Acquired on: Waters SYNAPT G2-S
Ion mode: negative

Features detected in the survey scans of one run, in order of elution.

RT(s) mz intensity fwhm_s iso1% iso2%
157 181.087 6.4e3 25 - -
157 281.099 5.3e3 29 - -
157 415.031 4.7e3 20 - -
161 271.027 8.1e4 20 - -
161 193.035 3.5e4 17 - -
161 343.138 3.0e4 17 16 -
161 371.096 1.9e4 17 - -
161 299.076 1.0e4 22 - -
161 455.152 9.2e3 17 - -
161 199.097 6.5e3 25 - -
161 257.011 5.4e3 25 - -
161 137.061 4.0e3 17 - -
161 131.036 3.8e3 17 - -
165 345.154 5.8e5 13 - -
165 201.113 7.6e4 17 - -
165 242.012 4.0e4 22 - -
165 215.092 2.5e4 22 - -
165 653.132 1.4e4 25 - -
165 127.076 1.1e4 17 - -
165 193.048 8.5e3 20 - -
165 172.097 7.6e3 17 - -
165 237.074 5.5e3 22 - -
165 130.087 4.3e3 34 - -
165 225.112 3.8e3 17 - -
165 164.071 3.5e3 22 - -
165 429.174 3.4e3 37 - -
165 416.163 3.3e3 17 - -
165 351.146 2.9e3 17 - -
165 285.007 2.9e3 12 - -
169 350.086 8.3e4 17 - -
169 203.001 8.2e4 20 - -
169 218.996 2.0e4 34 - -
169 175.024 2.0e4 32 7 -
169 245.048 1.7e4 15 - -
169 113.024 1.5e4 32 - -
169 239.090 9.8e3 17 - -
169 123.045 9.6e3 17 - -
169 447.220 8.9e3 25 - -
169 197.081 6.9e3 13 - -
169 363.127 6.4e3 17 - -
169 349.148 5.4e3 25 - -
169 385.111 3.9e3 17 - -
169 477.101 3.1e3 33 - -
174 331.121 2.0e5 15 - -
174 427.195 1.1e5 15 19 -
174 283.081 7.3e4 20 - -
174 372.110 6.2e4 15 - -
174 616.211 1.3e4 12 - -
174 333.119 9.5e3 29 - -
174 325.091 4.0e3 29 - -
177 187.007 6.3e6 17 11 6
177 107.050 5.9e5 17 6 -
177 397.001 2.5e5 12 12 -
181 150.056 7.4e4 12 - -
181 495.220 4.4e4 25 - -
181 173.081 8.5e3 15 - -
181 361.058 7.7e3 12 - -
181 195.049 7.4e3 24 - -
186 557.058 7.5e4 13 - -
186 203.002 7.4e4 13 - -
186 273.006 1.8e4 17 - -
186 373.113 1.8e4 17 - -
186 381.027 1.5e4 13 - -
186 217.017 8.6e3 33 - -
186 301.072 4.7e3 25 - -
186 195.065 4.2e3 20 - -
186 246.991 3.3e3 15 - -
189 255.134 1.4e5 20 - -
189 375.128 1.1e5 17 15 -
189 145.062 3.9e4 17 - -
189 397.110 2.1e4 24 17 -
189 447.221 1.7e4 17 22 -
189 401.142 1.4e4 24 19 -
189 199.097 9.5e3 20 - -
189 241.108 9.4e3 20 - -
189 289.038 8.6e3 33 - -
189 403.195 8.6e3 13 - -
189 401.180 7.7e3 37 - -
189 221.079 7.0e3 12 - -
189 383.097 4.3e3 24 - -
189 203.128 3.1e3 25 - -
194 185.082 2.5e5 17 - -
194 427.195 9.4e4 17 - -
194 207.063 5.8e4 13 - -
194 343.138 9.7e3 17 - -
194 437.111 8.9e3 24 - -
194 206.082 6.7e3 17 - -
194 165.056 4.8e3 17 - -
194 368.079 4.5e3 25 - -
194 331.121 4.3e3 17 - -
194 233.012 4.1e3 25 - -
194 171.102 3.3e3 17 - -
194 439.122 2.9e3 24 - -
198 239.090 1.3e4 17 - -
198 283.027 1.1e4 17 - -
198 349.149 7.3e3 13 - -
198 445.170 5.1e3 24 20 -
198 357.118 4.6e3 17 - -
198 397.150 4.5e3 20 - -
198 443.189 4.3e3 20 - -
198 178.051 4.0e3 37 19 -
198 381.116 3.3e3 17 - -
198 275.022 3.1e3 20 - -
202 212.002 2.0e4 15 9 -
202 259.028 1.6e4 12 - -
202 429.211 1.4e4 37 18 -
202 372.111 1.3e4 25 - -
202 369.118 9.8e3 12 - -
202 557.258 8.0e3 20 28 -
202 341.123 7.8e3 28 - -
202 243.123 4.4e3 33 - -
202 185.118 3.9e3 24 - -
202 429.136 3.2e3 28 - -
206 439.160 8.5e4 17 21 -
206 363.165 4.2e4 12 19 -
206 267.135 3.4e4 17 - -
206 403.160 2.8e4 17 17 -
206 236.093 1.4e4 25 - -
206 229.017 1.3e4 25 - -
206 441.173 1.1e4 17 16 -
206 219.123 9.0e3 15 - -
206 201.113 8.0e3 12 - -
206 425.142 6.8e3 17 23 -
206 431.227 5.9e3 25 - -
206 399.147 5.3e3 12 - -
206 405.174 4.7e3 17 - -
206 555.243 4.1e3 17 - -
206 287.149 3.9e3 28 - -
206 333.137 3.4e3 25 - -
206 167.071 3.4e3 28 - -
206 495.221 3.1e3 20 - -
206 507.147 3.1e3 17 - -
209 459.149 1.6e4 24 - -
209 481.131 5.2e3 15 - -
209 285.133 4.9e3 20 - -
209 283.118 4.3e3 15 - -
209 269.102 4.1e3 15 - -
209 276.091 3.8e3 15 - -
214 361.149 6.9e4 17 17 -
214 449.201 2.8e4 17 18 -
214 383.132 1.9e4 17 15 -
214 255.134 9.3e3 15 - -
214 453.175 9.1e3 20 - -
214 471.184 6.5e3 17 - -
214 167.035 5.5e3 20 - -
214 335.074 3.1e3 35 - -
214 477.176 3.0e3 20 - -
218 273.043 1.0e4 17 - -
218 425.181 1.0e4 17 20 -
218 385.185 1.0e4 21 - -
218 399.165 9.0e3 17 - -
218 385.149 7.5e3 17 - -
223 197.082 2.0e5 17 - -
223 248.096 9.2e4 13 - -
223 219.063 9.0e4 17 - -
223 153.092 5.6e4 17 - -
223 269.150 3.6e4 21 - -
223 185.081 7.9e3 17 - -
223 281.139 6.7e3 25 - -
223 207.064 6.2e3 20 - -
223 141.092 5.8e3 20 - -
223 179.071 5.1e3 17 - -
223 135.045 5.0e3 20 - -
223 287.051 3.0e3 20 - -
226 387.201 1.5e4 17 - -
226 637.137 8.9e3 20 - -
226 313.092 8.2e3 49 - -
226 247.155 6.4e3 20 - -
226 383.097 3.5e3 12 - -
226 347.169 2.9e3 25 - -
231 243.123 1.9e4 15 16 -
231 265.104 6.0e3 12 - -
231 381.116 3.9e3 15 - -
231 491.193 2.9e3 12 - -
234 383.169 2.1e4 15 24 -
234 193.035 1.2e4 17 - -
234 325.091 1.1e4 25 - -
234 447.221 8.2e3 24 - -
234 451.156 6.2e3 20 - -
234 231.123 4.1e3 17 - -
234 271.154 3.2e3 25 - -
234 393.078 3.1e3 20 - -
238 459.148 4.5e4 20 20 5
238 481.130 1.8e4 24 22 5
238 445.205 9.8e3 12 25 -
238 283.117 8.7e3 15 - -
238 377.143 7.9e3 15 15 -
238 399.127 4.5e3 44 - -
238 239.128 4.4e3 20 - -
238 297.097 2.8e3 32 - -
243 385.167 1.1e5 20 18 6
243 359.133 2.4e4 17 15 -
243 183.102 1.8e4 20 12 -
243 199.007 1.6e4 13 - -
243 363.164 1.6e4 17 18 -
243 271.060 1.6e4 13 - -
243 457.133 1.1e4 17 27 -
243 427.120 7.7e3 20 - -
243 289.165 7.0e3 20 - -
243 473.127 5.9e3 20 25 15
